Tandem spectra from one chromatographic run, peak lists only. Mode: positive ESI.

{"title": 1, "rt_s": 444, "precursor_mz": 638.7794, "msms": [[102.0665,48],[124.0800,51],[133.0854,100],[146.0929,43],[155.0986,31],[168.1068,20],[177.1121,72],[199.1255,22],[221.1386,38],[243.1512,17]]}

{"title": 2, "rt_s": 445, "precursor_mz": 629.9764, "msms": [[102.0663,42],[124.0797,56],[133.0852,100],[146.0930,41],[155.0985,31],[166.0899,19],[168.1073,22],[177.1116,62],[199.1245,20],[221.1383,38]]}

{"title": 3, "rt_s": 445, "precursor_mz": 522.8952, "msms": [[100.1110,99],[133.0852,31],[142.0858,37],[156.1015,27],[225.1710,24],[326.2433,35],[340.2590,100],[354.2756,43],[410.8171,27],[467.3590,50]]}

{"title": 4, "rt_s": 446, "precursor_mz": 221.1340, "msms": [[95.0857,15],[101.9488,17],[115.0545,20],[118.9227,15],[129.1003,56],[134.9557,49],[135.9575,14],[189.0687,32],[191.0851,100],[192.0913,25]]}

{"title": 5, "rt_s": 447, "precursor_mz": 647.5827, "msms": [[102.0665,33],[124.0799,36],[133.0853,100],[144.0766,25],[146.0931,37],[155.0989,21],[166.0897,20],[168.1067,19],[177.1123,67],[221.1384,33]]}

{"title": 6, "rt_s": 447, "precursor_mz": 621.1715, "msms": [[102.0665,39],[124.0798,44],[133.0853,100],[144.0766,16],[146.0934,34],[155.0986,27],[177.1122,60],[199.1253,22],[221.1382,35],[265.1650,17]]}

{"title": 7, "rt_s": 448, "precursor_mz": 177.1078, "msms": [[101.0028,28],[105.0447,21],[115.0554,28],[117.0686,36],[118.0637,38],[128.0512,32],[129.0450,21],[130.0650,76],[132.0434,100],[135.0913,20]]}

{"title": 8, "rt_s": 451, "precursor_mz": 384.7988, "msms": [[129.1020,20],[147.1124,13],[346.7520,31],[361.7575,18],[370.7626,32],[376.2891,24],[379.7685,100],[380.2695,36],[383.1107,16],[384.8018,45]]}

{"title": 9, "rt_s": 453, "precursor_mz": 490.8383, "msms": [[100.1110,100],[112.0867,20],[128.1064,29],[133.0853,17],[156.1014,32],[239.1863,31],[311.7484,28],[368.2908,45],[375.2995,27],[438.8492,20]]}

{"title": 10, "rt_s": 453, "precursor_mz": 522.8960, "msms": [[100.1109,30],[102.0665,73],[124.0800,70],[133.0854,100],[146.0935,48],[155.0984,28],[177.1122,56],[340.2592,46],[354.2754,23],[467.3599,27]]}

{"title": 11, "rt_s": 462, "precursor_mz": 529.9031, "msms": [[100.1112,100],[102.0664,55],[124.0800,55],[133.0854,79],[142.0856,47],[156.1012,33],[239.1866,33],[340.2594,89],[354.2751,98],[410.8173,36]]}

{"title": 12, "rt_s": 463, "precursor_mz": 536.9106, "msms": [[100.1108,69],[102.0663,62],[124.0798,67],[133.0852,100],[146.0933,37],[177.1123,43],[340.2592,42],[354.2751,53],[368.2905,31],[481.3746,26]]}

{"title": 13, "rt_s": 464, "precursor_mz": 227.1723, "msms": [[95.0835,16],[125.0701,18],[145.9286,15],[181.0961,25],[191.0030,21],[192.0887,17],[192.9983,18],[202.0770,100],[203.0843,35],[208.0300,42]]}

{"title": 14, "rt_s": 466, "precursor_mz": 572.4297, "msms": [[102.0662,23],[124.0799,22],[133.0854,34],[142.0858,15],[177.1120,18],[213.1595,31],[326.2437,100],[327.2467,16],[340.2595,41],[453.3430,38]]}

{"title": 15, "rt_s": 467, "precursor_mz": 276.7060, "msms": [[191.0851,6],[192.0934,41],[203.0849,15],[204.0938,5],[205.1018,25],[219.0802,5],[220.0879,100],[231.0805,6],[235.1118,19],[263.1071,5]]}

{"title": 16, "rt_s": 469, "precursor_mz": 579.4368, "msms": [[100.1110,23],[102.0663,58],[124.0800,57],[133.0853,100],[146.0932,38],[155.0985,27],[177.1121,48],[221.1387,16],[326.2436,28],[340.2597,34]]}

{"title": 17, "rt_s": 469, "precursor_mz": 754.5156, "msms": [[100.1109,53],[124.0801,19],[133.0853,40],[177.1121,20],[210.1488,27],[340.2592,100],[354.2753,21],[453.3435,31],[467.3575,21],[580.4438,30]]}

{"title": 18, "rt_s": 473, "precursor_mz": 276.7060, "msms": [[114.0903,59],[129.1012,21],[150.1291,95],[185.1639,69],[192.0935,31],[196.1335,23],[205.1016,20],[213.1604,46],[220.0884,100],[258.1805,25]]}

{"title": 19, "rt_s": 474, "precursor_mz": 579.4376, "msms": [[100.1109,60],[102.0664,35],[124.0800,36],[133.0854,58],[142.0855,36],[146.0930,25],[326.2439,53],[340.2591,100],[354.2745,37],[467.3589,46]]}

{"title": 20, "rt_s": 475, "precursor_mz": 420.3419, "msms": [[175.0870,26],[196.1332,19],[213.1599,13],[220.1676,87],[276.7099,100],[277.2111,36],[326.2431,56],[327.2462,11],[333.2518,89],[333.7533,42]]}

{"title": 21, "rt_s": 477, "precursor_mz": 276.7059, "msms": [[114.0893,12],[150.1291,29],[185.1648,16],[192.0928,34],[196.1344,12],[203.0854,10],[205.1006,17],[213.1591,19],[220.0882,100],[235.1107,9]]}

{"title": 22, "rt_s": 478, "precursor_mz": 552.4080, "msms": [[100.1109,41],[102.0665,78],[124.0798,61],[133.0853,100],[146.0931,26],[177.1121,24],[196.1337,61],[326.2436,74],[439.3282,23],[552.4127,31]]}

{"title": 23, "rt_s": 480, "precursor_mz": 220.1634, "msms": [[101.9192,8],[103.0523,18],[122.0945,8],[134.9555,32],[149.0234,100],[161.1014,10],[170.0523,7],[191.0853,41],[192.0910,33],[193.0991,16]]}

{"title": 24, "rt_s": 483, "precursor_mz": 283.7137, "msms": [[191.0852,18],[192.0929,38],[193.0973,7],[202.0782,6],[203.0851,7],[220.0882,35],[228.2321,100],[253.0421,5],[254.0498,6],[269.0738,10]]}

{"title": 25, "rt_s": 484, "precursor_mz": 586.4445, "msms": [[100.1111,65],[102.0663,23],[124.0799,22],[133.0852,34],[142.0855,22],[177.1118,19],[326.2438,24],[340.2595,100],[354.2751,40],[467.3589,38]]}

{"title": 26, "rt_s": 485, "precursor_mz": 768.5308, "msms": [[100.1111,65],[124.0797,20],[133.0854,37],[213.1596,18],[326.2436,100],[340.2586,70],[354.2746,56],[439.3279,66],[467.3594,32],[594.4581,21]]}

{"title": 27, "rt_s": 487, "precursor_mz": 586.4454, "msms": [[100.1109,54],[102.0664,59],[124.0798,56],[133.0853,100],[146.0934,38],[155.0986,21],[177.1121,45],[340.2596,74],[354.2753,47],[467.3597,31]]}

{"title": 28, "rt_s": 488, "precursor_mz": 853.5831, "msms": [[100.1110,18],[210.1488,18],[213.1596,17],[326.2437,100],[327.2467,18],[340.2593,72],[439.3272,17],[453.3433,66],[454.3468,16],[566.4271,30]]}

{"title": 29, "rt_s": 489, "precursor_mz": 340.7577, "msms": [[100.1110,46],[122.0958,6],[157.1371,16],[196.1332,7],[210.1485,13],[213.1597,10],[227.1755,100],[235.1804,36],[283.7178,67],[284.2192,18]]}

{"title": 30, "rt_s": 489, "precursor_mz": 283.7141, "msms": [[100.1111,41],[114.0906,7],[157.1376,19],[192.0938,30],[203.0853,12],[204.0919,7],[205.1009,15],[220.0881,100],[221.0923,14],[235.1110,14]]}

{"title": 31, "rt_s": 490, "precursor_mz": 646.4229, "msms": [[102.0663,75],[117.0900,12],[124.0798,59],[133.0855,100],[144.0763,17],[146.0931,35],[155.0983,21],[166.0897,13],[168.1068,12],[177.1122,34]]}

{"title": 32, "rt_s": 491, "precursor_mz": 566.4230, "msms": [[102.0664,75],[124.0799,52],[133.0856,100],[146.0934,32],[177.1122,29],[196.1334,27],[210.1488,33],[326.2439,29],[340.2590,33],[566.4268,22]]}

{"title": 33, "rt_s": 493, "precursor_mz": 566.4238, "msms": [[102.0664,80],[124.0803,64],[133.0854,100],[146.0933,25],[155.0989,15],[177.1122,29],[196.1326,14],[210.1490,66],[326.2438,61],[566.4267,25]]}

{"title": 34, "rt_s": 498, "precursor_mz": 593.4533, "msms": [[100.1110,57],[102.0664,55],[124.0800,56],[133.0853,100],[146.0933,34],[155.0982,23],[177.1123,48],[340.2592,49],[354.2748,54],[481.3738,25]]}

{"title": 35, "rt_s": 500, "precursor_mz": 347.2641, "msms": [[100.1110,100],[150.1295,24],[185.1644,12],[196.1328,11],[210.1484,10],[213.1589,17],[220.1674,17],[227.1753,18],[326.2433,42],[340.2586,10]]}

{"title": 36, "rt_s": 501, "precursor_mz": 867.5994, "msms": [[100.1110,50],[210.1487,25],[326.2437,56],[340.2592,100],[341.2626,17],[354.2754,45],[453.3441,43],[467.3588,41],[580.4424,31],[693.5258,19]]}

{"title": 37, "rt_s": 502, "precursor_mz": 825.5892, "msms": [[102.0664,15],[133.0853,42],[177.1123,14],[196.1335,23],[213.1599,21],[326.2436,100],[327.2475,16],[340.2607,21],[439.3273,36],[552.4129,27]]}

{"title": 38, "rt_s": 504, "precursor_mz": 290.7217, "msms": [[100.1109,100],[128.1087,9],[129.1030,17],[144.0444,9],[152.9467,7],[157.1378,10],[164.1454,12],[172.0259,20],[199.1805,7],[211.1422,17]]}

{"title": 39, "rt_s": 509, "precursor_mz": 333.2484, "msms": [[114.0903,34],[142.0857,28],[150.1293,26],[196.1330,22],[213.1595,21],[220.1671,71],[276.7096,33],[317.0747,100],[318.0778,19],[326.2437,69]]}

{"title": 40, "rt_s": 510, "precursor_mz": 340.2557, "msms": [[100.1110,100],[105.0692,13],[114.0912,22],[134.9569,28],[185.1670,15],[199.1805,23],[213.1586,12],[318.0793,13],[319.0746,25],[320.0747,13]]}

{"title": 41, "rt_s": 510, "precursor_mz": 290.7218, "msms": [[100.1111,100],[101.1141,7],[114.0903,16],[157.1374,37],[185.1641,15],[199.1810,11],[211.1469,7],[213.1601,11],[227.1773,10],[288.2880,7]]}

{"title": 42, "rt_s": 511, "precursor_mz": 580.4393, "msms": [[102.0665,85],[117.0902,11],[124.0798,62],[133.0854,100],[144.0761,14],[146.0931,34],[155.0987,13],[166.0904,13],[177.1126,31],[210.1497,9]]}

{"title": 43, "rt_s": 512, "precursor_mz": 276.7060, "msms": [[114.0906,5],[190.0764,7],[191.0865,6],[192.0934,32],[197.1296,5],[203.0854,6],[204.0939,6],[205.1015,18],[220.0886,100],[235.1120,14]]}

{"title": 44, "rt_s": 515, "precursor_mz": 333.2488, "msms": [[114.0900,11],[129.1010,11],[185.1645,17],[220.1682,21],[239.0253,16],[264.0997,16],[276.7074,11],[317.0744,100],[318.0760,29],[326.2445,20]]}

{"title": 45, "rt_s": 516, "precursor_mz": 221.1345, "msms": [[101.9218,13],[118.9618,13],[129.9281,14],[134.9556,19],[165.0555,15],[175.9800,12],[190.0742,13],[191.0854,100],[192.0923,32],[203.0809,13]]}

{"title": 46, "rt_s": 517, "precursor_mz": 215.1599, "msms": [[95.0843,100],[98.0578,17],[138.1270,19],[139.0531,11],[154.0733,18],[155.0770,13],[155.1422,13],[191.0859,46],[192.0944,14],[211.1382,18]]}

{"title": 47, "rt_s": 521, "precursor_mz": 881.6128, "msms": [[100.1110,39],[210.1488,25],[326.2433,83],[340.2593,100],[341.2627,23],[354.2749,58],[453.3428,50],[467.3589,41],[580.4430,34],[707.5403,23]]}

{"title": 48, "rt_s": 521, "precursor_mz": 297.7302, "msms": [[95.0850,8],[100.1108,100],[105.0687,9],[130.0859,7],[178.9450,6],[203.0879,9],[239.1212,6],[253.0443,28],[254.0504,26],[283.0902,40]]}

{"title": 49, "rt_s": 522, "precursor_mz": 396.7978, "msms": [[100.1109,100],[114.0906,19],[142.0857,17],[157.1374,17],[196.1330,23],[213.1599,16],[227.1754,61],[235.1802,18],[283.7172,23],[340.2591,56]]}

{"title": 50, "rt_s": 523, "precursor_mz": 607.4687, "msms": [[100.1111,11],[102.0664,74],[117.0903,18],[124.0803,58],[133.0854,100],[144.0759,14],[146.0938,22],[155.0982,17],[166.0897,16],[177.1122,35]]}

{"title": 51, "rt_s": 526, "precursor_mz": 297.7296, "msms": [[100.1110,100],[129.1008,26],[157.1378,13],[185.1661,21],[191.0852,39],[224.1128,12],[254.1609,24],[263.1660,33],[269.1288,20],[283.0870,19]]}

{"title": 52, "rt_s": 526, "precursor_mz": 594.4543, "msms": [[102.0663,79],[117.0910,12],[124.0798,60],[133.0853,100],[144.0762,11],[146.0931,29],[155.0987,16],[166.0900,9],[168.1066,9],[177.1122,30]]}

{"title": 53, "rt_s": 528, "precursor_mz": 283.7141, "msms": [[190.0772,4],[191.0862,3],[192.0932,35],[193.0960,6],[203.0856,13],[204.0931,5],[205.1009,18],[220.0886,100],[221.0923,14],[235.1131,16]]}

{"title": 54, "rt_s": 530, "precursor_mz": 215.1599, "msms": [[98.0594,36],[99.0624,21],[114.0896,43],[115.0530,35],[134.9561,27],[154.0741,23],[155.0780,26],[175.9656,26],[191.0846,100],[212.1437,23]]}

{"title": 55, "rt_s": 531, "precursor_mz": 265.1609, "msms": [[105.0327,8],[106.0640,6],[115.0533,100],[130.0646,7],[152.0711,7],[158.0595,7],[178.0777,31],[191.0854,27],[193.0997,11],[219.0808,12]]}

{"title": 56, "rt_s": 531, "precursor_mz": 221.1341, "msms": [[118.0074,20],[121.0697,21],[130.0076,23],[131.0712,20],[134.9553,51],[147.0298,23],[166.0722,22],[189.0703,26],[191.0848,100],[192.0931,43]]}

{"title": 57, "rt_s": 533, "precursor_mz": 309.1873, "msms": [[122.1017,15],[130.0932,18],[136.9747,66],[158.0585,17],[167.0608,100],[168.0662,24],[185.0693,30],[196.0046,16],[219.0781,17],[305.0963,16]]}

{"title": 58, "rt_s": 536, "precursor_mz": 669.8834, "msms": [[102.0663,50],[117.0899,23],[124.0797,60],[133.0852,100],[146.0933,39],[155.0979,24],[166.0898,21],[177.1122,62],[221.1385,22],[326.2437,20]]}

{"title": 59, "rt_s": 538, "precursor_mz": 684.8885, "msms": [[102.0665,60],[117.0898,27],[124.0798,47],[133.0852,100],[144.0775,26],[146.0936,23],[155.0986,15],[166.0900,19],[177.1117,43],[340.2598,15]]}

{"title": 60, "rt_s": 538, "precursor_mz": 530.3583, "msms": [[102.0664,91],[117.0904,23],[124.0795,79],[133.0855,100],[144.0752,34],[146.0932,25],[147.1128,20],[155.0958,18],[177.1123,43],[530.3610,22]]}

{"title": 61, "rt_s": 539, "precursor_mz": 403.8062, "msms": [[100.1109,100],[114.0903,11],[157.1369,9],[210.1489,19],[213.1595,8],[227.1754,29],[234.1832,10],[235.1806,11],[290.7253,12],[340.2591,29]]}

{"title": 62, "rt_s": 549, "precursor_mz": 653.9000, "msms": [[102.0664,51],[117.0905,38],[124.0802,54],[133.0855,100],[144.0766,19],[146.0933,44],[155.0987,26],[168.1066,24],[175.1330,20],[177.1122,51]]}

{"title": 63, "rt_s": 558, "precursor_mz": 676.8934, "msms": [[102.0663,46],[117.0901,29],[124.0802,43],[133.0853,100],[144.0765,24],[146.0931,34],[155.0984,20],[166.0904,18],[177.1121,55],[221.1386,20]]}

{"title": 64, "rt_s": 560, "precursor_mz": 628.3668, "msms": [[102.0662,45],[117.0902,25],[124.0799,51],[133.0853,100],[144.0765,17],[146.0930,35],[155.0985,21],[166.0897,16],[177.1120,52],[221.1376,18]]}

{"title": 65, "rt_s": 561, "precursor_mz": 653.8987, "msms": [[102.0662,38],[117.0903,27],[124.0802,55],[133.0855,100],[144.0759,22],[146.0933,38],[155.0983,26],[177.1118,55],[221.1384,24],[342.2021,18]]}

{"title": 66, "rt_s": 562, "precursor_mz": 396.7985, "msms": [[100.1111,64],[142.0855,50],[220.1661,83],[276.7107,49],[277.2114,42],[326.2435,66],[340.2596,39],[350.1750,41],[393.2981,100],[394.2978,58]]}

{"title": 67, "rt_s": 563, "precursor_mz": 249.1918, "msms": [[95.0831,26],[98.0577,16],[100.1110,100],[103.0541,16],[115.0515,24],[128.0122,15],[130.0828,16],[135.0802,16],[154.0724,21],[191.0848,19]]}

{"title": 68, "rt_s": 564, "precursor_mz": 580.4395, "msms": [[100.1105,13],[102.0663,88],[117.0901,31],[124.0800,55],[133.0850,100],[144.0768,13],[146.0927,32],[166.0895,18],[168.1068,12],[177.1119,36]]}

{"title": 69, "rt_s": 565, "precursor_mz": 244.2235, "msms": [[98.0586,36],[105.0678,33],[115.0529,47],[120.0800,66],[154.0730,43],[189.0685,63],[191.0849,100],[202.0766,88],[203.0874,49],[219.0810,31]]}

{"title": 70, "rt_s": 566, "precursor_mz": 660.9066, "msms": [[129.1017,75],[133.0853,44],[172.1330,29],[182.1172,54],[187.1074,43],[200.1279,38],[239.1386,76],[328.2226,56],[329.1819,37],[356.2177,100]]}

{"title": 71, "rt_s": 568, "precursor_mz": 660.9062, "msms": [[129.1016,23],[133.0853,22],[200.1280,21],[239.1385,22],[328.2227,39],[356.2177,100],[357.2205,18],[469.3015,52],[470.3043,14],[561.3497,22]]}

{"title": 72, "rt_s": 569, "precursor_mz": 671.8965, "msms": [[102.0662,44],[117.0902,26],[124.0799,46],[133.0854,100],[146.0931,34],[177.1123,55],[265.0859,48],[293.0807,44],[339.1225,70],[671.8986,24]]}

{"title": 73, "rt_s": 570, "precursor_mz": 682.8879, "msms": [[99.0792,22],[102.0664,46],[117.0901,24],[124.0798,39],[133.0854,100],[146.0933,28],[177.1122,46],[679.8842,28],[680.3862,20],[682.8919,86]]}

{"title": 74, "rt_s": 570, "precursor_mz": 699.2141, "msms": [[99.0789,10],[102.0665,30],[117.0902,13],[124.0798,27],[133.0851,59],[144.0762,10],[146.0929,17],[177.1121,20],[361.1042,100],[362.1080,23]]}

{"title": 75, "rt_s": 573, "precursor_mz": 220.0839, "msms": [[115.0535,2],[165.0699,11],[189.0698,16],[190.0770,14],[191.0853,100],[192.0916,32],[193.0959,4],[220.0877,2]]}

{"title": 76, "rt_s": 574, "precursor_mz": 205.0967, "msms": [[127.0535,35],[128.0608,21],[155.0599,52],[165.0698,12],[178.0776,23],[189.0697,35],[190.0772,47],[202.0777,98],[203.0848,100],[205.1003,60]]}

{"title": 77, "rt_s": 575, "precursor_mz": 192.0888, "msms": [[115.0537,8],[152.0614,5],[164.0606,3],[165.0698,47],[166.0738,5],[176.0626,3],[188.0619,2],[189.0698,92],[190.0768,56],[192.0919,100]]}

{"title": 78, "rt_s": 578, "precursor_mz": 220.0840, "msms": [[115.0535,3],[165.0696,11],[189.0699,13],[190.0768,12],[191.0853,100],[192.0919,36],[193.0958,5]]}

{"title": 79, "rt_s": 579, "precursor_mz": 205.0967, "msms": [[127.0533,38],[128.0611,21],[155.0604,45],[165.0695,14],[178.0775,19],[189.0699,29],[190.0779,37],[202.0777,83],[203.0846,100],[205.1005,60]]}

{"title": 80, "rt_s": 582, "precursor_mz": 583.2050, "msms": [[102.0663,19],[117.0900,5],[124.0802,12],[133.0853,18],[146.0933,7],[155.0984,5],[177.1123,10],[303.0992,100],[304.1023,17],[305.1053,2]]}

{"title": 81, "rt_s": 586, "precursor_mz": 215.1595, "msms": [[98.0589,4],[115.0534,8],[152.0600,3],[165.0695,7],[189.0699,12],[190.0777,19],[191.0860,100],[191.1166,3],[192.0944,29],[202.0792,4]]}

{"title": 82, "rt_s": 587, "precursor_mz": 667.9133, "msms": [[99.0793,21],[102.0662,48],[117.0898,43],[124.0794,50],[133.0853,100],[144.0760,24],[146.0932,31],[166.0898,23],[177.1122,56],[221.1380,22]]}

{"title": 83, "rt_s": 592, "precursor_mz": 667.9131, "msms": [[102.0664,53],[117.0901,24],[124.0801,53],[133.0854,100],[146.0931,43],[155.0987,21],[166.0905,16],[168.1066,15],[177.1121,53],[221.1384,22]]}

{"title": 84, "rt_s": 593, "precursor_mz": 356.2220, "msms": [[95.0863,11],[115.0536,13],[192.0931,21],[203.0836,23],[205.1017,25],[220.0886,100],[221.0916,11],[280.2240,35],[296.2961,15],[354.2809,31]]}

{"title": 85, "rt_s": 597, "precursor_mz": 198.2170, "msms": [[98.0598,100],[100.0740,16],[107.0101,24],[114.0436,20],[115.0528,31],[124.1106,34],[142.0395,15],[153.0637,16],[154.0717,55],[169.1339,22]]}

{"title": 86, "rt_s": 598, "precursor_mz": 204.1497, "msms": [[115.0519,48],[127.0538,43],[128.0629,27],[142.0426,31],[155.0593,47],[189.0699,46],[190.0766,79],[191.0830,18],[192.0917,41],[202.0779,100]]}

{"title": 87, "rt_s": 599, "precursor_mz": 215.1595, "msms": [[115.0522,6],[134.9594,8],[142.0408,8],[165.0692,8],[189.0675,12],[190.0773,8],[191.0856,100],[191.1101,7],[192.0937,46],[202.0769,6]]}

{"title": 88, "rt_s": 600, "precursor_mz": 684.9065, "msms": [[102.0665,62],[117.0901,24],[124.0800,57],[133.0853,100],[144.0766,21],[146.0933,28],[155.0988,18],[166.0906,15],[177.1126,41],[253.1551,17]]}

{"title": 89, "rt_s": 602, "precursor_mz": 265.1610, "msms": [[95.0584,22],[127.0585,15],[190.0762,16],[191.0864,100],[192.0916,94],[196.0763,17],[202.0777,14],[203.0851,39],[219.0830,16],[220.0898,24]]}

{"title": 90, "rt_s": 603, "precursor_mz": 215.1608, "msms": [[95.0844,5],[115.0536,9],[134.9533,6],[142.0398,8],[189.0716,6],[190.0768,13],[191.0854,100],[192.0919,31],[202.0762,7],[211.1376,7]]}

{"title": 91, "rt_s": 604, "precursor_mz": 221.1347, "msms": [[134.9563,8],[165.0708,20],[189.0691,7],[190.0775,34],[191.0856,100],[192.0933,51],[193.0992,13],[202.0819,11],[203.0844,8],[219.0789,9]]}

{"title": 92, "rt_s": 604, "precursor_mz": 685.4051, "msms": [[102.0664,54],[115.0748,11],[117.0900,29],[124.0799,53],[133.0854,100],[144.0768,16],[146.0934,28],[155.0984,17],[166.0900,14],[177.1123,37]]}

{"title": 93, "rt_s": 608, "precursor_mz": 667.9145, "msms": [[102.0664,50],[117.0902,28],[124.0799,56],[133.0853,100],[146.0933,38],[155.0984,24],[177.1120,44],[253.1542,24],[370.2338,41],[483.3166,21]]}

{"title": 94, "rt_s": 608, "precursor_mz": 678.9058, "msms": [[102.0665,53],[117.0907,23],[124.0797,50],[133.0854,100],[144.0767,17],[146.0931,36],[155.0984,22],[168.1067,17],[177.1122,52],[221.1385,19]]}

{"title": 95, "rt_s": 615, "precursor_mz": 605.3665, "msms": [[102.0664,65],[117.0900,27],[124.0800,61],[133.0853,100],[146.0934,39],[155.0983,27],[168.1068,14],[177.1120,43],[199.1250,13],[221.1387,17]]}

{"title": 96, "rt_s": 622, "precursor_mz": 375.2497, "msms": [[95.0654,27],[101.0023,20],[131.0868,36],[158.0039,28],[159.0352,20],[159.0845,23],[160.9910,20],[235.1109,20],[265.1755,100],[357.1949,21]]}

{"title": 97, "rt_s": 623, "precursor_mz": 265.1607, "msms": [[95.0586,27],[95.0832,98],[97.9680,43],[111.0068,80],[139.0363,41],[152.0715,80],[191.0864,99],[192.0933,100],[203.0836,51],[220.0881,84]]}

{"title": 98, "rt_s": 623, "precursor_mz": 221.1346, "msms": [[103.0535,6],[115.0541,9],[132.0429,6],[134.9538,9],[165.0694,12],[189.0681,12],[190.0776,14],[191.0858,100],[192.0907,37],[203.0859,12]]}

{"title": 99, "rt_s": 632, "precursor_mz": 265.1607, "msms": [[95.0840,93],[109.0995,17],[115.0522,15],[191.0875,89],[192.0930,100],[193.0930,16],[202.0783,24],[220.0895,72],[220.1156,23],[224.2360,32]]}

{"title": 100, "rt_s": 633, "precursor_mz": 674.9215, "msms": [[102.0663,54],[117.0902,29],[124.0800,56],[133.0853,100],[144.0763,15],[146.0932,39],[155.0985,23],[168.1068,17],[177.1122,57],[221.1386,21]]}

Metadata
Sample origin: Photorhabdus or Xenorhabdus
Instrument: impact
Preparation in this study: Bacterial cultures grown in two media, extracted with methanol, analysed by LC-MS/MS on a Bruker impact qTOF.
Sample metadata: extract: methanol; method: Bruker impact qTOF LC-MS/MS; material: bacterial culture extract
Project: PhotoXeno Thai screen
